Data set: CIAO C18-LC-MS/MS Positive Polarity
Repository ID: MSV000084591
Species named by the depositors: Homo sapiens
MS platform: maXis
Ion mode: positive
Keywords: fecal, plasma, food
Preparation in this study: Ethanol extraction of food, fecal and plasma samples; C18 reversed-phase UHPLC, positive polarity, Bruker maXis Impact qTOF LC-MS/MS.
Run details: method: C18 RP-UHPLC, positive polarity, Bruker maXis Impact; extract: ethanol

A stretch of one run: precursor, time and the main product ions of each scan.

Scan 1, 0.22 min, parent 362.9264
S (above 25% of base peak): 191.0406 / 184.0944 / 90.9758 / 125.0219
M (5-25%): 169.9876 / 158.9624 / 98.9203 / 177.0599 / 120.0015 / 104.9932 / 226.9517 / 134.0213 / 96.9209 / 112.8958 / 214.0113 / 136.0485 / 191.0756 / 219.0821

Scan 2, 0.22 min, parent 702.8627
S (above 25% of base peak): 216.9228 / 191.0408 / 203.0515 / 256.8214 / 206.8937 / 208.8912 / 266.8489 / 254.8224 / 644.0125 / 264.8535 / 80.9483 / 258.8175 / 218.9214 / 382.7641 / 196.8642
M (5-25%): 226.9514 / 169.9850 / 219.0818

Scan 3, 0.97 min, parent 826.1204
S (above 25% of base peak): 622.0287 / 188.0704
M (5-25%): 623.0289 / 205.0973 / 209.0779 / 189.0709
W (below 5%): 146.0591 / 206.1000 / 624.0326 / 540.0005 / 159.0903

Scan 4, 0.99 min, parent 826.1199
S (above 25% of base peak): 622.0297 / 188.0707
M (5-25%): 205.0969 / 623.0369
W (below 5%): 209.0778 / 189.0724

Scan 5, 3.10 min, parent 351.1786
S (above 25% of base peak): 349.1822
M (5-25%): 293.1336 / 181.0835 / 193.0812 / 291.1537 / 139.0075 / 149.0576 / 211.0916 / 233.1080 / 121.0996 / 279.1589

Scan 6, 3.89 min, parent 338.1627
S (above 25% of base peak): 209.0789 / 123.0804 / 181.0834 / 97.0628 / 139.0747 / 183.0631 / 279.1193 / 249.1387 / 191.0704 / 125.0585 / 338.1623 / 265.0724

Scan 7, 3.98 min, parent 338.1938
S (above 25% of base peak): 209.0786 / 277.0974 / 233.0699 / 189.0416 / 207.0518 / 123.0789 / 145.0141 / 193.0858 / 205.0880 / 315.1597 / 133.0868 / 196.0824 / 163.0288 / 183.0797 / 177.1136 / 181.0863 / 262.1205 / 87.0440

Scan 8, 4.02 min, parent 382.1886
S (above 25% of base peak): 382.1877
M (5-25%): 331.1757 / 99.0447 / 379.6825 / 375.2004 / 209.0788 / 123.0791 / 379.1832 / 349.1832 / 303.1361 / 323.1445 / 123.0409 / 189.0435 / 195.0949 / 305.1576
W (below 5%): 261.1271 / 223.0934 / 277.0929

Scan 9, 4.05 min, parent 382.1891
S (above 25% of base peak): 382.1897 / 209.0794 / 379.6836 / 123.0421 / 181.0829 / 97.0650 / 123.0785 / 223.0929
M (5-25%): 195.0979 / 157.0161 / 197.0789 / 237.1070 / 183.0625 / 287.1531 / 168.9939 / 127.0728 / 287.0960

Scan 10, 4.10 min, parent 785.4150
S (above 25% of base peak): 785.4133
W (below 5%): 309.1263 / 137.0611 / 133.0828

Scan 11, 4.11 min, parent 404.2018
S (above 25% of base peak): 404.2011
M (5-25%): 123.0407 / 139.0068 / 197.0795 / 97.0642 / 347.1631
W (below 5%): 255.1172 / 99.0434 / 349.1733 / 169.0883 / 123.0791 / 391.1921 / 215.0649 / 375.2090 / 401.1870 / 305.1467 / 203.1068 / 157.0195

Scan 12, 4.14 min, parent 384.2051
S (above 25% of base peak): 384.2062 / 123.0413 / 183.0625 / 181.0860 / 89.0608 / 123.0817 / 99.0467 / 279.1172 / 223.0928 / 209.0792 / 255.1228 / 237.1118
M (5-25%): 164.0383 / 157.0149 / 257.1113 / 137.0566

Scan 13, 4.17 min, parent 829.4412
S (above 25% of base peak): 829.4398
W (below 5%): 209.0778 / 267.1209 / 489.2276 / 644.0138 / 415.1933 / 177.1093 / 415.1423 / 431.1752

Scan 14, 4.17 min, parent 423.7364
S (above 25% of base peak): 267.1214 / 209.0753 / 251.0868 / 89.0600 / 133.0871 / 277.0981 / 365.1562 / 375.2007 / 347.1640 / 183.0744 / 233.0693 / 265.1055 / 171.0660 / 139.0059 / 401.1891 / 203.0895 / 207.0544 / 196.0865

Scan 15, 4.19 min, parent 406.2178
S (above 25% of base peak): 406.2154
M (5-25%): 403.7123 / 404.2089 / 89.0594 / 133.0888 / 404.7014 / 191.0668 / 123.0403 / 223.0937 / 139.0095 / 99.0439 / 177.1122 / 209.0754 / 197.0764 / 315.1241
W (below 5%): 247.0916 / 233.0708 / 83.0516

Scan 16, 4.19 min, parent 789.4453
S (above 25% of base peak): 789.4445
W (below 5%): 209.0811 / 415.2028 / 786.4173 / 419.1930 / 413.1779 / 787.4203 / 785.4140 / 403.1925 / 283.1143 / 281.1365 / 123.0405 / 416.1890 / 385.1769 / 211.0979 / 157.0206 / 675.0509

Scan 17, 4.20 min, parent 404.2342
S (above 25% of base peak): 183.0630 / 233.0684 / 89.0599 / 133.0851 / 163.0323 / 197.0778 / 87.0427 / 139.0085 / 253.1427 / 177.1137 / 155.0676 / 140.9996 / 99.0413 / 137.0556 / 123.0404 / 102.0664 / 124.0432 / 144.0771

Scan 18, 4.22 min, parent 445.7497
S (above 25% of base peak): 209.0778 / 349.1873 / 123.0401 / 437.2380 / 233.0681 / 393.2177 / 133.0860 / 89.0586 / 347.1653 / 295.1493 / 419.2228 / 423.2005 / 423.7047 / 277.0984 / 139.0052 / 283.1135 / 95.0857 / 121.1021

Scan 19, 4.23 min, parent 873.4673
S (above 25% of base peak): 873.4658
W (below 5%): 622.0167 / 413.0127 / 267.0603 / 181.0847

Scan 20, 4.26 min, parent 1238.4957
S (above 25% of base peak): 740.2849 / 741.2863 / 497.1989 / 926.3486 / 1073.4188 / 869.3303 / 611.2411
M (5-25%): 852.3030 / 870.3286 / 382.1723 / 1074.4127 / 909.3242 / 927.3466 / 612.2400 / 594.2144 / 723.2575 / 244.0928 / 742.2901

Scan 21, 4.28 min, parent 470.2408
S (above 25% of base peak): 470.2413
M (5-25%): 467.2303 / 209.0798 / 267.1174 / 467.7356 / 181.0838 / 391.1946
W (below 5%): 281.1349 / 305.1564 / 123.0426 / 223.0960 / 133.0846 / 437.2319 / 89.0594 / 123.0791 / 349.1845 / 435.2270 / 193.0813

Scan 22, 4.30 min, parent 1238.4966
S (above 25% of base peak): 740.2874 / 741.2821 / 869.3267 / 497.1989 / 1073.4231 / 926.3491 / 909.3356 / 927.3451 / 611.2448 / 1074.4138 / 870.3232
M (5-25%): 742.2892 / 928.3468 / 382.1712 / 852.3011 / 853.3011 / 851.3105 / 612.2234

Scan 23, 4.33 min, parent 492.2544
S (above 25% of base peak): 492.2534
W (below 5%): 139.0059 / 437.2386 / 489.2422 / 123.0419 / 137.0583 / 209.0764 / 197.0793 / 281.1364 / 463.2545 / 133.0842 / 269.1353 / 323.1461 / 489.7486 / 391.1938 / 111.0441 / 481.2613 / 169.0851

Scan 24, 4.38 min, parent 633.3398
S (above 25% of base peak): 633.3376
M (5-25%): 630.3295 / 630.8300 / 133.0854 / 631.3323
W (below 5%): 89.0597 / 437.2354 / 393.2087 / 305.1564 / 349.1817 / 177.1114 / 481.2626 / 217.1028 / 333.0602 / 261.1295 / 329.1538 / 287.1465 / 323.1475

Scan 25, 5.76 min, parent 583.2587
S (above 25% of base peak): 297.1239 / 583.2573
M (5-25%): 298.1271 / 299.1377 / 209.0784 / 181.0831 / 223.0947 / 123.0415 / 197.0759 / 323.1480 / 123.0797 / 237.1076
W (below 5%): 177.0890 / 283.1153 / 251.1207 / 239.1218 / 267.1190 / 193.0833

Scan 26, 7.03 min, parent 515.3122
S (above 25% of base peak): 459.2475 / 104.1066 / 146.9819
M (5-25%): 313.2741 / 460.2491 / 123.0417 / 86.0972 / 267.1187 / 181.0845 / 195.0998 / 314.2787 / 123.0789
W (below 5%): 271.1147 / 197.0755 / 162.9466 / 179.0671 / 513.2652 / 139.0733

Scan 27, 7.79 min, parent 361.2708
S (above 25% of base peak): 361.2697
M (5-25%): 137.0960 / 123.0802 / 119.0854 / 97.0659 / 111.0794 / 151.0758 / 95.0848 / 139.0072 / 109.1006 / 109.0643 / 138.1023 / 163.0747 / 175.1479 / 93.0673 / 107.0883 / 121.1017 / 141.0916

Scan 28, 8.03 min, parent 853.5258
S (above 25% of base peak): 309.2785 / 133.0844
M (5-25%): 310.2822 / 123.0408 / 184.0725 / 89.0603 / 123.0790 / 137.0573 / 181.0840 / 223.0907 / 209.0780 / 851.0117 / 179.0663 / 197.0785 / 253.1069 / 177.1122 / 850.5126 / 481.2663

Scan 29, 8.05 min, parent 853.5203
S (above 25% of base peak): 853.5143 / 309.2788
M (5-25%): 310.2822 / 133.0854 / 89.0603 / 184.0735 / 850.5039 / 137.0582 / 851.5091 / 177.1114 / 851.0090 / 123.0800 / 197.0795
W (below 5%): 443.2187 / 181.0853 / 461.2364 / 211.0946 / 123.0399

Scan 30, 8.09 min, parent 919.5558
S (above 25% of base peak): 919.5510 / 309.2771
M (5-25%): 133.0851 / 310.2839 / 137.0573 / 89.0588 / 917.0463 / 255.1191 / 123.0405 / 197.0752 / 181.0820 / 123.0799 / 251.1244 / 916.5441 / 918.0433
W (below 5%): 237.1078 / 209.0804 / 177.1120

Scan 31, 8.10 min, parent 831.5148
S (above 25% of base peak): 309.2786 / 184.0733
M (5-25%): 310.2836 / 133.0854 / 123.0409 / 828.9911 / 89.0597 / 177.1125 / 267.1185 / 137.0569 / 828.4869 / 209.0787 / 221.1132 / 223.0942 / 123.0788 / 255.1198 / 211.0951 / 237.1089

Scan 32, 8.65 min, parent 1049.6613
S (above 25% of base peak): 1049.6591
W (below 5%): 309.2766 / 137.0552 / 310.2845 / 197.0780 / 195.0980 / 123.0800 / 97.0648 / 123.0427 / 269.1379 / 184.0749 / 529.2645 / 253.1407 / 622.0250 / 295.1493 / 181.0847 / 267.1207 / 369.1832

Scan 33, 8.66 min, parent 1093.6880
S (above 25% of base peak): 1093.6849
M (5-25%): 622.0311 / 184.0747 / 123.0416 / 309.2773
W (below 5%): 197.0771 / 181.0824 / 1091.5348 / 123.0807 / 499.2471 / 211.0938 / 267.1212 / 310.2789 / 295.1524 / 125.0958 / 99.0440 / 341.1608 / 549.3043

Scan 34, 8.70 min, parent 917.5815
S (above 25% of base peak): 917.5809
W (below 5%): 181.0838 / 255.1240 / 123.0408 / 197.0780 / 443.2237 / 123.0809 / 137.0572 / 209.0790 / 525.2643 / 177.0880 / 441.2061 / 237.1109 / 195.1003 / 211.0924 / 267.1177 / 99.0438 / 235.1276

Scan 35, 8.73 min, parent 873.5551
S (above 25% of base peak): 873.5549
W (below 5%): 137.0562 / 123.0416 / 184.0733 / 255.1207 / 209.0782 / 181.0840 / 123.0794 / 237.1085 / 221.1142 / 267.1195 / 211.0939 / 195.0991 / 269.1400 / 325.1623 / 193.0830 / 251.1233 / 403.1983

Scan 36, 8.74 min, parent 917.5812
S (above 25% of base peak): 917.5812
M (5-25%): 309.2777 / 310.2829 / 123.0792 / 181.0825
W (below 5%): 123.0421 / 209.0806 / 403.1963 / 195.0988 / 197.0764 / 137.0593 / 237.1092 / 184.0744 / 253.1044 / 915.4786 / 255.1194 / 500.2502 / 501.2714

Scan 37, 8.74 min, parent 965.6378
S (above 25% of base peak): 965.6379
M (5-25%): 962.6138 / 961.6059
W (below 5%): 963.6130 / 123.0792 / 237.1114 / 309.2797 / 123.0420 / 235.1330 / 517.2554 / 473.2437 / 111.0809 / 385.1797 / 137.0575 / 255.1165 / 310.2833 / 209.0792 / 197.0757

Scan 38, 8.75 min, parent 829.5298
S (above 25% of base peak): 829.5287 / 184.0734
M (5-25%): 645.4830 / 123.0410 / 646.4877
W (below 5%): 255.1196 / 769.4765 / 209.0780 / 237.1090 / 181.0828 / 197.0786 / 137.0575 / 369.1860 / 123.0796 / 425.2114 / 223.0944 / 185.0750 / 146.9797

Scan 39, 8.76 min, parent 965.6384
S (above 25% of base peak): 965.6384
M (5-25%): 961.6094 / 962.6159 / 963.6071
W (below 5%): 517.2588 / 123.0421 / 195.1010 / 123.0804 / 267.1219 / 137.0577 / 963.5195 / 251.1273 / 343.1747 / 309.2884 / 531.2391 / 283.1151 / 181.0832 / 255.1181

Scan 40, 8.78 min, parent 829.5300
S (above 25% of base peak): 184.0732 / 829.5307
M (5-25%): 123.0417 / 645.4851 / 309.2765 / 769.4774 / 415.1931 / 146.9809 / 209.0806 / 255.1215 / 181.0828 / 223.0953
W (below 5%): 770.4800 / 237.1102 / 427.2289 / 185.0799 / 341.1531 / 111.0806

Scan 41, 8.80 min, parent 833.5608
S (above 25% of base peak): 833.5588 / 184.0728
W (below 5%): 830.5335 / 197.0777 / 237.1093 / 185.0751 / 255.1198 / 123.0811 / 123.0421 / 181.0833 / 831.4179 / 831.5305 / 267.1191 / 137.0577 / 251.1276 / 211.0939 / 403.1936 / 443.2260

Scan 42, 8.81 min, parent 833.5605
S (above 25% of base peak): 833.5598 / 184.0727
W (below 5%): 123.0413 / 830.5312 / 137.0576 / 185.0797 / 209.0780 / 197.0787 / 255.1190 / 309.2780 / 195.0978 / 831.5312 / 181.0821 / 123.0802 / 97.0643 / 177.0885 / 237.1067 / 415.1909

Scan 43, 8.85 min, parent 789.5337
S (above 25% of base peak): 789.5334 / 184.0730
M (5-25%): 195.0965 / 123.0416 / 197.0782 / 255.1201 / 181.0821 / 786.5032 / 185.0749 / 137.0571 / 169.0863
W (below 5%): 413.1783 / 329.1559 / 209.0800 / 123.0809 / 443.2260 / 221.1147 / 403.1916

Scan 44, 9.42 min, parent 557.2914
S (above 25% of base peak): 181.0823 / 123.0409 / 295.1492 / 195.0976 / 237.1090 / 329.1548 / 123.0793 / 251.1251 / 223.0921 / 209.0788 / 193.0815 / 255.1180 / 235.1307 / 253.1022 / 197.0802 / 137.0560 / 295.1145 / 313.1597

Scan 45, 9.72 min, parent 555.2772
S (above 25% of base peak): 123.0419 / 181.0832 / 123.0797 / 295.1507 / 137.0570 / 223.0953 / 267.1198 / 295.1170 / 237.1088 / 555.2742 / 251.1284 / 209.0798 / 235.1289 / 193.0832 / 195.0982 / 293.1339 / 255.1208 / 309.1304

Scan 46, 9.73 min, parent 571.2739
S (above 25% of base peak): 123.0413 / 137.0570 / 329.1557 / 181.0824 / 197.0787 / 313.1616 / 237.1097 / 209.0788 / 255.1197 / 193.0845 / 183.0632 / 325.1588 / 311.1463 / 195.0998 / 223.0921 / 569.2943 / 295.1507 / 123.0801

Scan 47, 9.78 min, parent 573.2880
S (above 25% of base peak): 329.1563 / 571.4688 / 123.0414 / 255.1198 / 181.0832 / 137.0564 / 197.0774 / 195.0981 / 311.1465 / 123.0805 / 209.0789 / 237.1084 / 183.0632 / 313.1646
M (5-25%): 267.1177 / 193.0832 / 121.0627 / 97.0656

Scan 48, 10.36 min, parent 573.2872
S (above 25% of base peak): 329.1572 / 123.0415 / 197.0787 / 255.1196 / 181.0830 / 123.0816 / 237.1089 / 571.4714 / 137.0578 / 183.0616 / 209.0797 / 195.0990 / 211.0930 / 253.1059 / 573.2923 / 313.1620 / 223.0939 / 267.1212

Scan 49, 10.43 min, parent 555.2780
S (above 25% of base peak): 123.0415 / 181.0822 / 209.0786 / 123.0790 / 195.0991 / 295.1494 / 137.0574 / 237.1096 / 197.0765 / 193.0824 / 313.1619 / 251.1247 / 179.1042 / 295.1135 / 255.1199 / 311.1491 / 323.1458 / 179.0684

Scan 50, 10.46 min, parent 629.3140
S (above 25% of base peak): 329.1566 / 627.5306 / 123.0418 / 255.1195 / 325.1612 / 181.0840 / 197.0772 / 209.0785 / 137.0573 / 341.1560 / 237.1086 / 195.0984 / 183.0625 / 311.1453 / 123.0804 / 313.1626 / 323.1460 / 267.1196

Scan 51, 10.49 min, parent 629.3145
S (above 25% of base peak): 329.1577 / 627.5352 / 123.0410 / 197.0778 / 255.1198 / 209.0784 / 195.0984 / 181.0828 / 137.0566 / 237.1117 / 323.1438 / 313.1618 / 311.1467 / 123.0804 / 341.1562
M (5-25%): 325.1617 / 183.0626 / 124.0861

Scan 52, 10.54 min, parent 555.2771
S (above 25% of base peak): 123.0413 / 237.1092 / 181.0820 / 123.0791 / 255.1194 / 195.0998 / 97.0646 / 137.0562 / 223.0952 / 295.1497 / 251.1255 / 209.0802 / 313.1616 / 197.0793 / 267.1193 / 179.0661 / 253.1048 / 193.0844

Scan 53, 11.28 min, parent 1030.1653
S (above 25% of base peak): 1030.1625 / 309.2791
M (5-25%): 310.2823 / 622.0281
W (below 5%): 133.0849 / 311.2837 / 353.3081 / 569.3181 / 209.0764 / 137.0952 / 197.0790 / 177.1115 / 123.0420 / 525.2880 / 1027.6804 / 283.2599 / 134.0875 / 111.0424

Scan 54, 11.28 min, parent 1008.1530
S (above 25% of base peak): 1008.1500 / 309.2778
M (5-25%): 310.2839 / 622.0314
W (below 5%): 133.0857 / 123.0799 / 177.1107 / 415.1992 / 1006.1765 / 481.2523 / 1006.6387 / 525.2896 / 1005.6686 / 215.0199 / 329.1647 / 569.3080 / 283.2651 / 517.2482

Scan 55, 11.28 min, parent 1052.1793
S (above 25% of base peak): 1052.1769 / 309.2782
M (5-25%): 622.0273 / 310.2816
W (below 5%): 1049.7053 / 1050.1927 / 569.3083 / 177.1125 / 613.3397 / 97.0648 / 113.0578 / 133.0868 / 123.0805 / 237.1060 / 349.1846 / 137.0578 / 964.6161 / 525.2946

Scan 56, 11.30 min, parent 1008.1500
S (above 25% of base peak): 1008.1506 / 309.2780
M (5-25%): 310.2812 / 622.0270
W (below 5%): 133.0865 / 481.2591 / 569.3081 / 1005.1686 / 197.0798 / 525.2956 / 1006.1827 / 137.0563 / 121.1012 / 701.4843 / 123.0819 / 349.1604 / 459.2185 / 657.3599

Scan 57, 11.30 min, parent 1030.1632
S (above 25% of base peak): 1030.1653 / 309.2781
M (5-25%): 310.2835
W (below 5%): 133.0847 / 613.3360 / 622.0322 / 311.2870 / 1027.6815 / 123.0831 / 613.4240 / 89.0609 / 569.3083 / 525.2860 / 181.0844 / 131.0698 / 281.1379 / 353.2983 / 115.0752

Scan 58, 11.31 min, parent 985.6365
S (above 25% of base peak): 985.6349 / 309.2792
M (5-25%): 310.2808 / 622.0289
W (below 5%): 133.0856 / 195.0998 / 209.0768 / 137.0586 / 123.0407 / 123.0780 / 525.2870 / 181.0844 / 169.0841 / 177.1122 / 211.0955 / 197.0800 / 983.1519 / 371.1682

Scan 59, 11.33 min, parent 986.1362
S (above 25% of base peak): 986.1371 / 309.2783
M (5-25%): 310.2809
W (below 5%): 622.0267 / 613.3410 / 133.0863 / 89.0584 / 177.1120 / 569.3124 / 983.6440 / 197.0814 / 481.2552 / 123.0805 / 181.0846 / 271.1140 / 253.1025 / 525.2910 / 437.2306

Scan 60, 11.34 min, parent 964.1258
S (above 25% of base peak): 964.1241 / 309.2786
M (5-25%): 310.2819 / 622.0296
W (below 5%): 195.0978 / 255.1189 / 123.0814 / 525.2794 / 133.0870 / 481.2530 / 385.1825 / 569.3168 / 207.0963 / 961.4876 / 169.0845 / 623.0223 / 135.1155 / 515.2374

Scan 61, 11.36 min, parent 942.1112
S (above 25% of base peak): 942.1108 / 309.2787
M (5-25%): 310.2820
W (below 5%): 133.0853 / 622.0321 / 123.0798 / 255.1203 / 209.0779 / 179.1066 / 443.2261 / 181.0837 / 139.0734 / 471.2173 / 567.2938 / 569.3181 / 269.1376 / 481.2408 / 153.0867

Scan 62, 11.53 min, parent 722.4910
S (above 25% of base peak): 551.3287 / 495.2659 / 607.3916 / 663.4526 / 608.3926 / 552.3316 / 496.2701 / 685.4349 / 664.4564
M (5-25%): 439.2023 / 609.3976 / 665.4606 / 553.3367 / 255.1195 / 686.4318 / 497.2708
W (below 5%): 123.0806 / 440.2054

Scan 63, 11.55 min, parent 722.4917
S (above 25% of base peak): 551.3285 / 495.2662 / 607.3906 / 663.4527 / 608.3951 / 552.3313 / 496.2695 / 664.4568 / 685.4362
M (5-25%): 439.2012 / 609.3965 / 553.3364
W (below 5%): 665.4619 / 497.2703 / 440.2064 / 686.4371 / 383.1444 / 329.1591

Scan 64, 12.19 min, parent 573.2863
S (above 25% of base peak): 123.0406 / 329.1562 / 255.1191 / 181.0845 / 313.1611 / 197.0768 / 209.0778 / 195.0991 / 183.0633 / 573.2902 / 137.0564 / 237.1072 / 211.0938 / 267.1175 / 311.1460
M (5-25%): 269.1356 / 193.0852 / 223.0940

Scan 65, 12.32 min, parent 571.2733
S (above 25% of base peak): 123.0409 / 329.1559 / 137.0571 / 255.1209 / 197.0782 / 181.0832 / 209.0783 / 195.0981 / 179.0668 / 251.1244 / 325.1598 / 237.1094 / 313.1604 / 253.1028 / 311.1461 / 295.1537 / 267.1193 / 569.2936

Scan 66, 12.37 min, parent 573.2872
S (above 25% of base peak): 329.1551 / 123.0413 / 255.1214 / 197.0789 / 181.0835 / 237.1097 / 295.1522 / 209.0768 / 137.0564 / 313.1600 / 195.0992 / 311.1443 / 325.1628 / 323.1447 / 571.5037
M (5-25%): 251.1237 / 571.2993 / 183.0628

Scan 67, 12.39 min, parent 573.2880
S (above 25% of base peak): 329.1551 / 123.0414 / 181.0828 / 137.0570 / 255.1203 / 237.1086 / 197.0779 / 209.0777 / 195.0986 / 311.1449 / 183.0615 / 313.1594 / 573.2834 / 269.1319
M (5-25%): 571.3030 / 253.1390 / 281.1390 / 295.1529

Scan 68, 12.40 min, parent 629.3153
S (above 25% of base peak): 329.1574 / 123.0407 / 181.0831 / 341.1576 / 255.1186 / 313.1619 / 197.0769 / 195.0998 / 137.0571 / 209.0772 / 237.1101 / 325.1646 / 193.0826
M (5-25%): 183.0648 / 251.1241 / 311.1479 / 253.1031 / 223.0943

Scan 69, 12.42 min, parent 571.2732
S (above 25% of base peak): 123.0414 / 329.1553 / 181.0839 / 313.1612 / 197.0777 / 255.1186 / 195.0989 / 209.0768 / 237.1105 / 311.1473 / 267.1199 / 295.1516 / 137.0570 / 183.0624 / 253.1050 / 193.0841 / 325.1578
M (5-25%): 251.1234

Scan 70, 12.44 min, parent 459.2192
S (above 25% of base peak): 255.1201 / 123.0412 / 181.0831 / 197.0770 / 183.0632 / 137.0574 / 269.1338 / 209.0781 / 179.0673 / 237.1087
M (5-25%): 329.1573 / 267.1194 / 195.0992 / 138.0623 / 325.1611 / 165.0529 / 311.1459 / 271.1141

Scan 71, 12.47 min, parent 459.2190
S (above 25% of base peak): 255.1192 / 123.0412 / 195.0992 / 137.0564 / 197.0777 / 181.0834 / 183.0622 / 237.1098 / 269.1355 / 329.1558 / 459.2211 / 267.1196 / 193.0818
M (5-25%): 211.0925 / 223.0919 / 165.0519 / 179.0652 / 403.2835

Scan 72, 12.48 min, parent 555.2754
S (above 25% of base peak): 123.0417 / 181.0836 / 255.1193 / 237.1093 / 195.0993 / 223.0918 / 137.0565 / 311.1468 / 295.1161 / 179.0671 / 209.0783 / 197.0790 / 251.1237 / 555.2828 / 253.1404 / 267.1176
M (5-25%): 235.1294 / 329.1581

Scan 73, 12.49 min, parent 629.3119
S (above 25% of base peak): 329.1562 / 123.0405 / 181.0818 / 255.1186 / 137.0574 / 197.0765 / 209.0776 / 195.0983
M (5-25%): 325.1615 / 323.1459 / 313.1617 / 183.0626 / 237.1078 / 341.1559 / 311.1467 / 179.0667 / 223.0923 / 211.0925

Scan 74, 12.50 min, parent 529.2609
S (above 25% of base peak): 123.0404 / 197.0774 / 209.0783 / 267.1192 / 181.0842 / 255.1192 / 137.0567 / 223.0945 / 253.1048 / 195.0984 / 529.2650 / 283.1161 / 329.1563 / 193.0843 / 527.2795 / 269.1352 / 253.1397 / 237.1098
